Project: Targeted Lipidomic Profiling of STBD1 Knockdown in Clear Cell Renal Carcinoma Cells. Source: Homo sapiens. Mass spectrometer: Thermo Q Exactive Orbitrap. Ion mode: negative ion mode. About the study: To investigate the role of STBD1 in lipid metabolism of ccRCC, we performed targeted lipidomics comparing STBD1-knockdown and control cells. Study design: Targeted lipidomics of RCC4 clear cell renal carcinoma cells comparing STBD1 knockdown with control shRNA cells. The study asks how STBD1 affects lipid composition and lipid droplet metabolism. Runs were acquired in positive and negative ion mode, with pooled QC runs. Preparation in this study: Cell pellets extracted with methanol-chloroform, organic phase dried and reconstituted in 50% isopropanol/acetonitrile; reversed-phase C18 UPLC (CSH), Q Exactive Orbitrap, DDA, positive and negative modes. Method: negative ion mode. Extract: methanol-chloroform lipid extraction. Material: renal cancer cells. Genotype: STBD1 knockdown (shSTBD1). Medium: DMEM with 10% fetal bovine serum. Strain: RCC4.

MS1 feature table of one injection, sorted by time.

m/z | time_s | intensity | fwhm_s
747.5082 | 410 | 2.1e4 | 18
786.8435 | 410 | 2.0e4 | 36
257.1395 | 410 | 1.5e4 | 15
590.4200 | 410 | 1.4e4 | 10
604.8723 | 410 | 1.4e4 | 23
205.9880 | 410 | 1.3e4 | 16
564.4039 | 412 | 9.2e4 | 10
878.5849 | 412 | 8.0e4 | 8
632.3913 | 412 | 2.1e4 | 6
257.2122 | 412 | 1.5e4 | 38
776.8144 | 412 | 1.4e4 | 23
792.8600 | 412 | 1.4e4 | 24
822.5349 | 414 | 1.3e5 | 18
890.5212 | 414 | 1.9e4 | 20
512.8788 | 415 | 2.1e4 | 67
957.5067 | 415 | 2.1e4 | 23
846.5374 | 415 | 1.7e4 | 19
1424.7900 | 417 | 3.0e4 | 6
975.5216 | 417 | 2.4e4 | 6
580.8665 | 417 | 1.4e4 | 29
501.8623 | 417 | 1.3e4 | 20
1356.8005 | 419 | 1.6e5 | 8
794.5567 | 419 | 2.5e4 | 8
275.8796 | 419 | 1.7e4 | 36
387.2391 | 419 | 1.6e4 | 81
790.4858 | 420 | 1.2e5 | 11
807.5032 | 420 | 1.1e5 | 11
858.4731 | 420 | 7.5e4 | 11
926.4608 | 420 | 4.4e4 | 11
780.4567 | 420 | 2.0e4 | 12
233.1545 | 420 | 1.6e4 | 13
289.8856 | 420 | 1.5e4 | 19
227.1649 | 420 | 1.4e4 | 55
949.5116 | 422 | 5.4e4 | 8
411.2213 | 422 | 4.1e4 | 5
712.4694 | 422 | 3.9e4 | 8
994.4485 | 422 | 3.2e4 | 13
1017.4992 | 422 | 3.0e4 | 11
1062.4346 | 422 | 2.2e4 | 8
662.4774 | 422 | 2.1e4 | 10
